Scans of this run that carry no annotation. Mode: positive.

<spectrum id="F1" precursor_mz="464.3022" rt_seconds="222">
<masses>89.0599 90.0600 91.0467 102.0684 113.9156 117.0903 124.0795 133.0857 134.0896 144.0764 146.0932 155.1001 164.1058 166.0901 175.0979 177.1112 188.1094 199.1202 210.1122 217.0996 221.1410 230.1494 232.1334 239.1466 243.1503 265.1641 452.9409 457.2560 460.2699</masses>
<heights>1000 115 58 134 81 125 68 951 153 219 116 88 79 115 75 823 89 182 267 59 266 64 247 81 210 86 105 67 90</heights>
</spectrum>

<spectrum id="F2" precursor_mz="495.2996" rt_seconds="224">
<masses>87.0459 89.0598 102.0669 124.0841 133.0873 134.0896 144.0765 146.0944 155.1009 166.0907 177.1126 188.1014 199.1275 210.1153 221.1382 232.1319 243.1505 265.1658 270.8382 276.1614 287.1782 309.1716 380.2961 396.3268 397.3295 398.3350 414.3370 415.3404 416.3433 417.3536 492.2538 495.2946</masses>
<heights>32 215 34 39 242 29 39 42 74 76 287 50 33 83 72 49 67 37 27 38 22 23 23 605 156 43 1000 248 53 20 21 274</heights>
</spectrum>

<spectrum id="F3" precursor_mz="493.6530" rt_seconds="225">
<masses>80.0543 87.0448 89.0595 102.0667 124.0807 131.0715 133.0858 137.0635 143.0666 144.0764 146.0937 155.1003 166.0917 177.1123 178.1067 188.1049 199.1265 207.0564 221.1390 222.1416 227.1212 232.1275 233.0685 243.1521 252.1608 254.1423 265.1677 276.1702 309.1906 396.3250 397.3300 398.3382 414.3371 415.3400 416.3450 463.2587</masses>
<heights>32 28 462 55 55 38 396 32 28 100 48 63 56 227 30 71 39 41 85 32 29 52 26 34 31 54 61 46 34 606 222 36 1000 346 45 31</heights>
</spectrum>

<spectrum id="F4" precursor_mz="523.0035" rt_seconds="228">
<masses>87.0408 89.0596 90.0649 102.0684 124.0791 133.0855 144.0744 146.0932 155.0986 166.0918 175.0923 177.1129 188.1030 199.1258 210.1232 219.1176 221.1386 232.1278 243.1534 254.1474 265.1592 272.8313 276.1535 283.1776 287.1763 293.1770 295.6927 296.1947 309.1916 317.7073 517.6714 518.9742 519.2578 519.3126 520.2792 521.3024</masses>
<heights>77 811 48 57 218 1000 55 124 255 56 51 598 142 270 76 61 278 51 163 73 60 51 73 48 82 58 97 54 58 59 55 94 56 110 204 52</heights>
</spectrum>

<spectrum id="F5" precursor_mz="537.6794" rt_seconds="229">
<masses>87.0428 89.0600 102.0694 115.0745 124.0783 131.0646 133.0855 144.0733 146.0952 155.0993 166.0918 177.1127 188.1067 199.1273 205.1041 210.1185 219.1108 221.1407 232.1290 243.1539 265.1664 283.1401 283.1827 295.6919 298.6889 314.8621 322.1928 331.1841 526.3242 526.9907 527.3436 528.3157 533.6719 533.9944 535.2331 535.3113</masses>
<heights>265 978 137 140 198 100 1000 167 303 189 244 600 130 207 86 161 208 262 292 161 268 88 112 101 149 89 88 86 82 80 106 83 80 106 83 122</heights>
</spectrum>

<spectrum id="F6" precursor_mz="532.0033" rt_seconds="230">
<masses>80.0539 87.0453 89.0595 90.0632 102.0672 103.0403 124.0811 131.0749 133.0858 137.0676 144.0790 155.0966 161.1185 166.0905 168.1083 177.1131 188.1044 191.0941 199.1277 210.1168 219.1315 221.1388 222.1185 232.1288 235.1227 237.1382 243.1512 251.0820 254.1478 265.1620 283.1671 306.1640 309.1882 393.2063 516.2850 529.3070</masses>
<heights>95 104 730 56 90 65 269 55 1000 61 87 121 58 129 107 612 129 61 215 136 57 309 56 94 54 62 150 65 53 102 75 70 84 59 56 58</heights>
</spectrum>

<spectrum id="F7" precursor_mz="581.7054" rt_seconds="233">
<masses>80.0542 87.0455 89.0596 102.0684 117.0909 124.0794 131.0643 133.0849 134.0932 155.0994 166.0896 168.1080 177.1133 199.0530 199.1259 215.1276 221.1381 232.1344 243.1486 265.1657 276.1573 291.1936 295.6978 296.1849 315.1995 327.1994 335.2150 353.2114 463.1381 481.2654 559.1808 570.3554 570.6816 572.0213 576.3663 578.0100</masses>
<heights>102 115 1000 268 96 167 71 728 65 268 94 99 879 67 207 213 361 146 81 216 98 73 109 64 77 67 68 83 65 67 120 112 87 96 147 197</heights>
</spectrum>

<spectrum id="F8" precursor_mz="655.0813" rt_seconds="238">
<masses>87.0393 89.0452 89.0605 117.0933 133.0856 155.0988 166.0907 168.1090 175.1026 177.1129 185.1344 221.1434 224.1460 232.1312 243.1551 255.8121 256.1580 265.1667 295.6972 302.1813 309.1830 317.7044 326.7097 335.2157 336.8816 339.1562 437.2490 482.2129 494.1275 561.0984 643.4113 646.6967 649.4122 649.7388 651.0572 652.3814</masses>
<heights>131 122 638 98 1000 107 109 233 80 324 82 118 100 209 196 84 80 104 107 91 153 138 82 80 98 138 84 84 93 93 89 91 204 213 87 129</heights>
</spectrum>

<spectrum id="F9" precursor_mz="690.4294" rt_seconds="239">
<masses>89.0631 102.0666 115.0777 116.0743 120.0508 133.0858 146.0899 151.1138 156.0149 171.0644 175.0971 177.1120 197.1173 215.1292 247.1575 259.1527 285.1868 287.1352 301.1672 303.1789 355.1504 393.1693 400.4639 416.1154 453.0872 512.2482 614.6527 642.3924 655.4193 673.4023 676.3619 681.4411 682.0594 688.0661 688.4084 690.4323</masses>
<heights>230 113 107 137 137 280 137 107 120 107 107 243 153 1000 127 133 117 110 113 160 110 113 110 120 137 110 150 137 193 213 143 140 123 300 180 973</heights>
</spectrum>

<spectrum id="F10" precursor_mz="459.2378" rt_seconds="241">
<masses>96.0534 96.9250 115.0725 123.0948 128.0628 132.1022 133.1008 137.1308 143.1054 145.0995 151.1143 153.0891 157.0967 176.8160 177.1308 184.1692 187.0777 197.1002 203.0871 221.1398 233.0782 241.1525 244.1465 257.0933 262.1377 265.1638 283.1346 296.2382 321.1861 338.1907 363.1979 399.2106 407.4039 427.2624 457.1902 459.2430</masses>
<heights>89 135 200 89 86 95 98 105 108 114 92 98 135 89 89 86 92 89 89 126 126 102 92 111 92 89 102 89 138 89 123 289 120 129 141 1000</heights>
</spectrum>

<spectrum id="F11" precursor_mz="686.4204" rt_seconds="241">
<masses>89.0600 90.0625 102.0668 125.0941 133.0867 155.0968 164.1019 177.1150 199.1205 212.1003 215.1286 221.1392 250.1437 276.1587 297.1530 306.2008 331.1578 341.2209 434.9210 502.6609 525.2867 554.2019 558.0316 560.3438 576.6052 599.7816 650.3373 658.3922 678.7584 679.0987 679.7709 681.0378 682.4075 682.7274 684.7742 686.4161</masses>
<heights>1000 105 112 105 585 194 132 214 105 122 224 171 109 122 109 109 132 109 135 122 164 109 118 118 128 109 109 118 184 115 138 135 118 109 197 125</heights>
</spectrum>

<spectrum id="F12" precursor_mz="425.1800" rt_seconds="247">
<masses>85.0662 115.0751 121.1018 122.0692 123.1208 135.0755 156.0725 161.0970 174.0907 176.1332 186.8404 187.1458 211.1456 213.0839 226.1657 227.1825 229.2620 237.1187 284.9610 301.0097 305.1302 330.1117 331.2133 334.2518 337.2170 354.0568 361.1564 363.0656 365.1491 367.1962 372.2509 380.6889 388.2370 413.1983 423.1582 425.1776</masses>
<heights>94 153 88 79 88 79 68 91 68 94 76 79 74 74 71 91 68 76 88 103 182 68 126 97 68 74 82 97 177 94 76 153 68 94 82 1000</heights>
</spectrum>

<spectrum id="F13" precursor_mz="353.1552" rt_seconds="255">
<masses>87.0034 93.0724 105.0706 113.0487 134.0713 137.0919 143.1076 145.1024 173.0888 175.1128 196.0576 197.9440 199.0631 211.1445 233.0706 235.1349 236.1244 237.0807 251.1288 261.1359 269.1086 293.1434 294.1352 295.1586 307.9905 323.2352 331.0694 331.8896 332.2108 334.1573 351.1607 351.2189 353.1593</masses>
<heights>76 243 109 119 82 91 67 64 122 155 82 67 85 146 85 824 79 82 103 70 58 158 79 240 122 76 52 82 94 55 73 128 1000</heights>
</spectrum>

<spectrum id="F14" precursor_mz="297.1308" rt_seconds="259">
<masses>95.0871 113.0944 119.0785 120.0805 149.0979 153.1295 167.1138 188.9098 193.1214 207.1718 209.1527 215.1315 230.0499 236.1334 237.1136 239.2387 265.0171 269.0289 273.1363 275.8141 275.9247 277.2187 279.1613 279.2100 287.0647 295.0891 295.1509 297.1310</masses>
<heights>76 18 20 25 20 19 19 18 18 21 23 23 14 22 86 17 12 26 21 12 29 18 20 18 26 16 234 1000</heights>
</spectrum>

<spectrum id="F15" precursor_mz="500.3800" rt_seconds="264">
<masses>95.0500 96.0886 102.1005 117.0897 133.0903 175.1324 176.1339 195.1118 199.1345 233.1742 234.1703 239.1545 266.9927 291.2207 292.2222 301.1447 305.1013 306.0665 320.1646 325.2473 328.0431 331.0607 349.2579 386.1988 437.1221 444.1413 456.4939 479.0612 479.3332 483.3513 484.2750 484.3604 485.3571 491.2525 497.2004 500.3825</masses>
<heights>85 59 63 400 67 796 130 58 68 438 52 54 76 169 59 63 90 58 72 54 59 54 54 59 58 59 59 59 67 1000 54 274 77 54 99 728</heights>
</spectrum>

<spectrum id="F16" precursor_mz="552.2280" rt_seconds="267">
<masses>79.0560 89.0599 119.0835 127.0773 133.0889 136.9239 199.1504 200.1135 255.1550 257.1597 263.2839 273.1905 303.1317 351.1819 357.2797 395.2254 397.2253 403.0818 413.2355 414.2411 425.2263 431.2453 493.1927 506.3055 511.2041 512.2229 518.3811 529.2133 530.1393 530.2125 531.1829 531.2257 535.3288 545.6260 547.2195 549.3582</masses>
<heights>74 282 59 65 98 84 59 59 88 102 59 65 70 80 92 323 82 59 568 282 90 250 272 59 237 59 74 1000 80 229 59 196 76 90 98 172</heights>
</spectrum>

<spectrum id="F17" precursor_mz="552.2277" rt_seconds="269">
<masses>79.0205 89.0616 123.1134 133.0864 177.1193 195.0367 199.1320 207.0107 208.1351 233.7893 239.7856 244.1489 299.1534 300.2415 372.8257 395.2276 396.2225 397.2711 413.2350 414.2404 415.2568 431.2430 432.2511 483.9612 493.0792 493.1916 511.1973 512.1979 516.3188 529.2180 530.2141 531.2133 547.2175 548.2213 549.3027 549.6906</masses>
<heights>68 91 56 80 49 49 86 39 41 43 44 60 41 44 44 192 56 48 302 143 72 219 54 45 45 41 174 42 45 1000 287 174 192 48 45 56</heights>
</spectrum>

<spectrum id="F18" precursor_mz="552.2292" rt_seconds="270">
<masses>79.0201 97.0629 109.1061 133.0818 190.1240 208.1439 243.1329 251.1454 302.1902 325.1667 337.1770 342.7014 381.1970 393.2122 395.2287 404.2156 413.2354 414.2383 431.2453 432.2379 435.7365 449.2670 473.2821 493.1951 494.2018 501.9855 505.2880 510.4890 511.2040 529.2135 530.2139 531.2139 537.1398 547.2359 548.2520 549.1827</masses>
<heights>39 38 38 49 52 43 43 49 43 44 39 43 42 42 155 38 553 48 148 55 42 50 38 130 64 38 56 44 92 1000 254 43 43 205 80 46</heights>
</spectrum>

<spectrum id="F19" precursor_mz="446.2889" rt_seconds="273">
<masses>76.0342 89.0594 130.0727 131.0900 133.0648 133.1014 140.0881 144.0929 145.1010 147.0811 148.1212 153.0443 157.1024 159.1144 160.1167 171.1152 185.1021 186.1404 211.1722 253.1958 257.1894 276.1395 325.2528 335.1567 338.1637 353.2460 371.1748 371.2534 375.1310 403.1541 426.2943 427.2831 429.2905 444.2348 444.2612 446.2855</masses>
<heights>110 93 90 169 113 184 93 88 147 116 93 102 138 232 88 88 85 90 119 136 99 90 186 102 93 240 237 141 104 107 90 130 88 90 133 1000</heights>
</spectrum>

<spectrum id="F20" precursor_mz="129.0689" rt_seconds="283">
<masses>79.0004 129.0715</masses>
<heights>71 1000</heights>
</spectrum>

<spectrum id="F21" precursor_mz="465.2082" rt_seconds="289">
<masses>101.0582 117.0448 123.0829 123.1145 129.0715 145.1026 147.0957 148.1242 159.1259 187.1481 203.1405 205.1505 206.1608 216.1157 225.1207 235.1296 265.1754 285.1444 285.1804 286.1665 299.2302 304.7080 325.2147 347.1806 385.2337 387.2059 390.1675 405.1923 406.1949 407.2130 409.3040 413.2895 417.1676 430.2908 435.0302 465.2125</masses>
<heights>59 58 39 33 53 60 54 47 36 62 45 47 50 39 38 34 34 39 48 34 46 35 44 60 59 40 34 62 112 63 46 50 59 40 37 1000</heights>
</spectrum>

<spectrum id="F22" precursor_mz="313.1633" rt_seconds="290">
<masses>83.0497 95.0476 107.0475 114.0546 122.1034 130.0956 133.1004 139.1100 149.0385 172.0152 209.1071 223.1690 241.1789 271.8744 274.8823 278.0793 286.8913 289.9281 293.2546 311.1776 313.1640</masses>
<heights>73 89 102 116 86 83 201 99 79 79 79 53 66 99 132 76 112 63 106 182 1000</heights>
</spectrum>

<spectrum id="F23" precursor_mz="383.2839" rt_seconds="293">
<masses>171.1383 172.1414 365.2531 366.2597</masses>
<heights>1000 126 109 27</heights>
</spectrum>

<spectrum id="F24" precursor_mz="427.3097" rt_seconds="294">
<masses>89.0594 133.0859 171.1380 172.1407 409.2784 410.2792</masses>
<heights>30 20 1000 128 128 35</heights>
</spectrum>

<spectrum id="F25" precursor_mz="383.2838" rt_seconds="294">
<masses>171.1381 172.1417 365.2535</masses>
<heights>1000 105 107</heights>
</spectrum>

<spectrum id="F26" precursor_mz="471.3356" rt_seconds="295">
<masses>89.0595 133.0862 171.1384 172.1418 453.3070 454.3109 471.3348</masses>
<heights>30 33 1000 103 149 49 30</heights>
</spectrum>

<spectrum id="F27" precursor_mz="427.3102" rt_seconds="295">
<masses>89.0594 171.1386 172.1415 409.2792 410.2815 427.3094</masses>
<heights>22 1000 119 136 38 27</heights>
</spectrum>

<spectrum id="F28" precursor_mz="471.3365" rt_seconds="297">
<masses>89.0602 133.0860 171.1384 172.1416 453.3049 454.3103 471.3344</masses>
<heights>25 33 1000 98 178 54 39</heights>
</spectrum>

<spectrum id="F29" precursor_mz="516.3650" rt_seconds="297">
<masses>89.0596 133.0858 171.1384 172.1416 177.1123 497.3318 498.3363 514.3596</masses>
<heights>36 42 1000 116 25 159 41 215</heights>
</spectrum>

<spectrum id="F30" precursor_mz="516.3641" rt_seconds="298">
<masses>89.0596 133.0858 171.1383 172.1417 177.1124 497.3325 498.3355 514.3587</masses>
<heights>34 53 1000 108 29 252 63 332</heights>
</spectrum>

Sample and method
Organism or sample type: Homo sapiens
Mass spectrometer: maXis
Study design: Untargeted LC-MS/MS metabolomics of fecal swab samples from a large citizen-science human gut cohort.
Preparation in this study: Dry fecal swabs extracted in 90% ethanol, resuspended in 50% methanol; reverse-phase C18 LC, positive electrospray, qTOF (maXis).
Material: feces
Clinical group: healthy
Extract: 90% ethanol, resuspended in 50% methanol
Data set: AmericanGut3K dataset
MassIVE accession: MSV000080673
